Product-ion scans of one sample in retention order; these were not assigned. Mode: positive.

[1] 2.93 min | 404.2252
>50%: 388.2306. 15-50%: 338.1937	370.2197	389.2326	390.2448	404.2256. 4-15%: 97.0104	140.0524	143.0841	157.1016	224.1097	304.1728	356.2041	371.2239	372.2326. <4%: 105.0702	111.0259	119.0864	129.0681	131.0851	133.1005	134.0950	135.0247	137.0428	139.0571	145.1005	149.0972	167.0855	178.0651	183.1138	222.0953	223.1484	257.1349	258.1379	339.1961	357.2031.

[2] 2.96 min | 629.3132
>50%: 297.1314	629.3129. 15-50%: 397.1805. 4-15%: 149.0553	155.0297	161.0578	173.1308	181.1195	185.0401	189.0884	195.0995	243.1193	244.1098	261.1096	271.1081	295.1479	298.1308	303.1544	331.1564	379.1710	497.2301	595.2981.

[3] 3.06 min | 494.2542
>50%: 494.2527. 15-50%: 202.1194. 4-15%: 140.0517	298.1783	332.2194	382.2340	412.1909	492.2360. <4%: 133.0643	151.1138	233.1070	299.1699	330.2024	331.1806	435.2205	492.3342.

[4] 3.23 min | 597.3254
>50%: 597.3218. 15-50%: 365.1964	465.2415. 4-15%: 147.1163	155.0320	217.1194	297.1304	298.1334	313.1771	324.1486	330.1670	369.1824	394.2254	447.2377	461.2839	595.2605.

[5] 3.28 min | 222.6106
>50%: 140.0530. 4-15%: 98.0059	99.0124	125.0273	141.0571	145.0985	152.0545	166.0682	173.0955	179.0880	207.0834. <4%: 91.0562	97.0093	100.0199	105.0684	108.0584	111.0255	112.0222	117.0707	128.0634	129.0706	137.0378	142.0541	145.0739	146.1024	147.1158	158.0733	180.0845	180.1355	181.0908	190.1218	197.0941	206.0970	220.1124.

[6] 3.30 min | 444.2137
>50%: 140.0528	444.2151. 4-15%: 99.0433	105.0696	141.0551	145.1024	155.0869	157.0785	158.0738	173.0968	179.0731	207.0837	224.1092	239.0836	288.1400	363.1552	406.2417	407.0956	409.0912	425.0650	426.0639	427.0601	442.2112. <4%: 123.0813	125.0274	133.0698	139.0466	142.0478	152.0526	166.0694	205.0168	270.1358	289.1451	335.1440	389.0837	428.0586.

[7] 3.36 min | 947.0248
>50%: 483.0099	485.0080. 15-50%: 383.0344	385.0332	447.0355	449.0292	484.0105	486.0126	487.0049. 4-15%: 371.0102	384.0419	386.0332	387.0279	419.0176	421.0067	447.0866	448.0390	450.0299	488.0157	489.0061. <4%: 219.0644	286.0402.

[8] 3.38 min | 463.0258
>50%: 219.0615. 15-50%: 127.0311	140.0521	143.0265	158.0070	179.0020	206.9960	208.9933	220.0608	242.9754	244.9692	246.9658	461.0631. 4-15%: 124.0208	136.0544	141.0568	144.0363	148.9740	155.0626	157.0819	171.0201	172.0955	173.0151	180.9993	188.0192	211.0045	221.0589	234.1387	236.0925	243.1006	245.9751	382.2104	383.2184	401.0176	461.0294	463.0267.

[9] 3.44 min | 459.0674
>50%: 140.0530. 15-50%: 253.1004	459.0669. 4-15%: 141.0561	157.0802	219.0609	235.0899	254.1081	423.0878. <4%: 98.0040	122.9751	125.0274	126.0361	143.0279	143.0551	158.0788	170.9532	183.0597	283.1104	381.1973	425.0876	441.0564	443.0538.

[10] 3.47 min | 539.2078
>50%: 539.2095. 4-15%: 134.0965	140.0470	155.0753	199.0995	203.1458	337.1362	341.1203	392.2654	537.2757.

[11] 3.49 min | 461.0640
>50%: 140.0531. 15-50%: 141.0550	253.1008	459.0669	461.0626. 4-15%: 98.0052	125.0283	142.0470	157.0787	183.0592	219.0638	235.0871	254.1035	423.0958. <4%: 98.0357	99.0095	105.0681	119.0486	119.0854	123.0797	124.0218	135.0793	137.0990	143.0251	145.0967	155.0627	158.0774	181.0002	199.1083	207.0034	236.0926	243.0227	244.9715	255.1016	385.1267	458.2402.

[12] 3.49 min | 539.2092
>50%: 539.2086. 4-15%: 109.1038	185.1168	225.1037	341.1186	367.1249	537.2423	537.3222.

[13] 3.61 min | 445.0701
>50%: 140.0524. 15-50%: 153.0463	157.0785	252.9989	254.9905	354.0600	356.0550	427.0546	443.0711. 4-15%: 105.0690	117.0713	122.9760	124.9724	126.0391	141.0522	148.9922	155.0460	167.0786	181.0402	183.0571	189.0198	191.0200	197.0391	237.1068	253.9940	256.9879	324.2092	326.0639	327.0753	352.0630	353.0716	381.0128	425.0617	428.0598	429.0537	445.0702.

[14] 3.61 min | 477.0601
>50%: 140.0527. 15-50%: 235.0877	253.1010	475.0603	477.0598. 4-15%: 126.0361	131.0869	141.0510	142.0488	151.9753	155.0641	157.0792	159.0753	236.0896	237.0946	254.1056	255.0968	299.1028	395.2230	425.1723	443.0867.

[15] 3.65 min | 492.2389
>50%: 492.2382. 15-50%: 174.0916	188.1052	206.9992	242.9734	267.0920	336.1269	404.0588	474.2285	475.2258. 4-15%: 134.0986	135.0661	140.0517	143.0254	148.0728	167.0598	179.0019	181.0046	189.1119	202.1237	206.1255	214.1222	228.1334	256.1326	268.0920	274.1433	310.1737	322.1124	337.1274	354.2057	376.1472	380.2114	390.2356	396.2423	405.0617	442.1977.

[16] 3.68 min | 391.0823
>50%: 136.9558	138.9531. 15-50%: 140.0523	376.2578	389.0857	391.0838. 4-15%: 105.0693	108.9615	110.9576	137.9592	140.9489	141.0478	143.0423	197.0349	205.0174	233.0132	235.0078	236.0114	237.0096	302.1847	372.2328	389.2316. <4%: 115.0293	142.0493	149.0221	171.0395	207.0149	234.0136	250.0376	285.1409	292.2018	343.1491	344.1531	361.1096	377.2594	388.2253.

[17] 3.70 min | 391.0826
>50%: 136.9556	138.9529. 15-50%: 108.9598	140.0524	140.9507	303.1218	376.2598	389.0830	391.0851. 4-15%: 110.9562	111.0279	133.0625	137.9571	138.0326	139.9559	141.0486	151.0366	153.0482	161.0591	161.0953	161.1262	169.0432	189.1279	206.0145	207.0130	217.0182	220.0759	233.0115	235.0091	245.1147	343.1530	372.2315	373.2397	377.2709	388.2306	389.2314.

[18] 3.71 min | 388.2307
>50%: 136.9553	138.9519	140.0517	388.2319. 15-50%: 233.0114	303.1160. 4-15%: 98.0073	105.0673	108.9598	110.9575	119.0871	131.0853	133.0684	141.0498	147.1275	151.0408	152.0500	154.9836	161.0946	169.0414	175.0149	177.0722	197.0340	203.0018	208.0641	234.0157	235.0885	248.0155	285.1047	331.1287	332.1349	343.1541	356.2007	371.0817	372.2407	386.0696.

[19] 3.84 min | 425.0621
>50%: 140.0527	144.9374	146.9345	425.0620. 15-50%: 108.9606	110.9572	131.0258	172.9323	174.9289	240.9953	242.9916	268.9902	270.9869. 4-15%: 103.0311	133.0221	141.0525	148.9306	170.9507. <4%: 95.0477	98.0052	105.0281	105.0697	109.9638	145.9399	147.9350	157.0798	159.0202	161.0582	176.9250	243.9953	269.9936	279.1193	391.1013	407.0488	409.0501	423.1957.

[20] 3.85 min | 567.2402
>50%: 567.2415. <4%: 147.0814	152.0826	369.1491	396.1704	564.2914	565.3345.

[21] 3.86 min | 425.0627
>50%: 108.9608	140.0532	144.9373	146.9348	172.9324	174.9290	425.0626. 15-50%: 110.9575	131.0250	240.9950	242.9911	268.9903	270.9878. 4-15%: 103.0300	105.0285	133.0223	141.0547	176.9286	391.1029	423.1971. <4%: 98.0051	99.0135	117.0089	125.0273	126.9710	145.9416	148.9313	159.0198	170.9523	173.9365	175.9337	183.0559	241.9957	272.9867	407.0499	409.0464.

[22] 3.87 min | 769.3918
>50%: 437.1937. 15-50%: 355.1876	438.1967. 4-15%: 356.1932. <4%: 439.1995.

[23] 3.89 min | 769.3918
>50%: 437.1942. 15-50%: 355.1883	438.1971. 4-15%: 356.1912	439.1995.

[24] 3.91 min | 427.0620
>50%: 108.9604	110.9575	140.0525	144.9376	427.0623. 15-50%: 146.9343	172.9335	174.9294	176.9271	240.9936	242.9926	268.9886	425.0623. 4-15%: 98.0041	103.0314	109.9621	112.9509	122.9775	131.0262	133.0983	135.0776	141.0543	148.9309	156.0472	157.0644	170.9538	175.9341	244.9881	270.9912	271.9840	272.9854	317.1201	391.0937	407.0525	409.0335	425.1923.

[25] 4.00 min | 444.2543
>50%: 140.0524. 15-50%: 444.2542. 4-15%: 98.0052	99.0145	120.0769	122.9793	124.9742	125.0315	135.0796	136.0825	141.0580	142.0492	157.0767	183.0583	252.9916	380.2637	389.0865	409.0580	411.0385	425.0532	426.0518	427.0583	428.0580	442.0588	442.2031. <4%: 173.1414	233.0185	428.0305	429.0513.

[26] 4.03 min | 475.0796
>50%: 140.0531	157.0788. 15-50%: 126.0366	254.1107	475.0788. 4-15%: 98.0386	115.0060	125.0326	136.9695	141.0568	158.0858	159.0842	193.0425	236.0949	239.0660	253.0994	255.0880	255.1106	256.1046	283.1149	443.0510	473.0795.

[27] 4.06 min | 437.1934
>50%: 140.0522. 15-50%: 122.9752	186.9477	421.0297	423.0295	437.1947. 4-15%: 98.0057	107.0848	124.9717	125.0299	135.0793	141.0573	150.9715	155.0622	179.0792	183.0576	188.9448	255.0068	283.0085	357.2008	403.0593	407.0514	408.0606	422.0306. <4%: 99.0122	111.0482	123.9831	142.0503	157.0789	175.0077	256.0143	285.0034	367.0847.

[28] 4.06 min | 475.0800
>50%: 140.0531	157.0782. 15-50%: 141.0598	254.1084	475.0810. 4-15%: 98.0340	125.0301	126.0366	142.0476	155.0647	156.0745	157.0511	158.0824	159.0802	169.0159	235.0825	236.0986	239.0847	247.0289	253.0995	255.1100	256.1089	265.1044	303.1285	321.1445	339.1485	365.1817	415.2073	439.1035	473.0812.

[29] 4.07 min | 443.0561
>50%: 140.0535. 15-50%: 443.0551. 4-15%: 98.0054	122.9760	124.9737	141.0554	157.0790	183.0588	441.0600. <4%: 99.0132	112.0211	125.0305	135.0790	142.0489	188.9447	425.0399.

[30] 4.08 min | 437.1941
>50%: 122.9759	140.0530. 15-50%: 186.9480	437.1920. 4-15%: 98.0051	99.0147	124.9737	125.0291	126.0392	141.0541	155.0604	157.0793	183.0603	188.9450	255.0101	356.1903	421.0298	422.0381	423.0461. <4%: 107.0759	112.0187	119.0843	160.9965	230.9931	257.0017	283.0089	284.9949	393.0342	403.0573	405.0814	407.0522.

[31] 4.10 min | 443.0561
>50%: 140.0538. 15-50%: 443.0566. 4-15%: 98.0058	141.0558	157.0794	183.0595	441.0578. <4%: 112.0208	122.9759	124.9729	125.0297	142.0500	423.0457	425.0482.

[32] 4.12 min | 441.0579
>50%: 140.0532. 15-50%: 441.0590. 4-15%: 98.0059	141.0567	157.0792	183.0595. <4%: 122.9765	124.9734	421.0257	423.0388	438.1954.

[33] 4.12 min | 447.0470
>50%: 140.0526. 15-50%: 183.0620	411.0709	445.0509. 4-15%: 98.0060	99.0117	125.0278	135.0791	141.0551	142.0479	143.0493	157.0798	159.0395	184.0642	185.1322	225.0092	289.0163	381.2592	407.1181	413.0626	427.0527	444.0615	444.2504	445.2241	447.0462.

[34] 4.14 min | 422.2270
>50%: 140.0532	407.0516. 15-50%: 250.9795. 4-15%: 98.0054	99.0135	105.0331	112.0223	113.0160	115.0522	131.0257	141.0103	144.9357	151.0302	157.0800	169.1003	172.9307	187.0074	194.0623	268.0068	269.0001	291.1218	325.2319	371.0763	404.2277	408.0544. <4%: 108.9611	117.0693	154.0673	168.0466	173.0979	179.0257	183.0578	208.0783	236.0743	268.1027	336.1725.

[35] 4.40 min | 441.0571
>50%: 140.0532. 15-50%: 157.0785	221.0750	407.0519	409.0488. 4-15%: 105.0337	113.0150	125.0291	138.0361	141.0106	141.0551	151.0310	187.0079	189.0022	250.9789	252.9767	441.0585. <4%: 98.0063	105.0682	112.0202	115.0110	115.0555	122.9772	136.0750	139.0325	142.0486	150.0012	152.0165	152.0351	158.0833	179.0249	215.0019	222.0790	408.0540	410.0488	423.0477.

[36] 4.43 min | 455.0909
>50%: 109.0643	297.0213	299.0185	455.0897. 15-50%: 140.0534	298.0247	301.0148	453.0929. 4-15%: 99.0003	110.0667	117.0102	141.0544	143.0864	161.0984	170.9520	171.0798	172.9501	300.0219. <4%: 122.9769	124.9919	126.0378	126.9736	133.0625	133.0982	134.9748	136.9715	167.0273	173.0900	173.9518	179.0620	242.0398	254.9920	302.0184	384.1964	417.1040	419.1143.

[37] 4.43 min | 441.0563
>50%: 140.0530. 15-50%: 221.0750	407.0529	409.0501	441.0565. 4-15%: 98.0054	113.0164	141.0097	141.0568	142.0475	151.0310	157.0793	164.0575	179.0270	183.0580	189.0077	222.0788	250.9776	252.9772	408.0530	410.0543	425.0440. <4%: 99.0158	105.0333	105.0700	123.0134	125.0301	140.0248	143.0066	152.0154	152.0372	154.0668	186.9443	254.9681	392.1784	423.0511.

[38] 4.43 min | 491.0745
>50%: 140.0534	253.1011. 15-50%: 141.0540. 4-15%: 98.0066	115.0734	142.0488	157.0805	235.0871	249.1060	255.0964	410.0536. <4%: 147.0998	236.0889	254.1039	299.1089.

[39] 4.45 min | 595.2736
>50%: 595.2733. <4%: 227.1338	369.1515	423.1890.

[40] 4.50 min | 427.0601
>50%: 140.0526. 15-50%: 425.0597	427.0594. 4-15%: 98.0062	112.0200	122.9766	123.0426	124.9742	138.0384	141.0559	142.0481	153.0263	157.0793	169.0401	183.0571	237.1042	250.9835	252.9895	389.0807	391.0823	407.0509	409.0485	411.0487. <4%: 99.0108	105.0713	113.0186	115.0098	125.0277	151.0300	181.0425	186.9482	188.9438	254.9896	268.9938	390.0930	410.0548.

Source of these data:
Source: Cyanobacteria
Instrument: maXis
Data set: Cyanobacteria Plate 32 33 34
Accession: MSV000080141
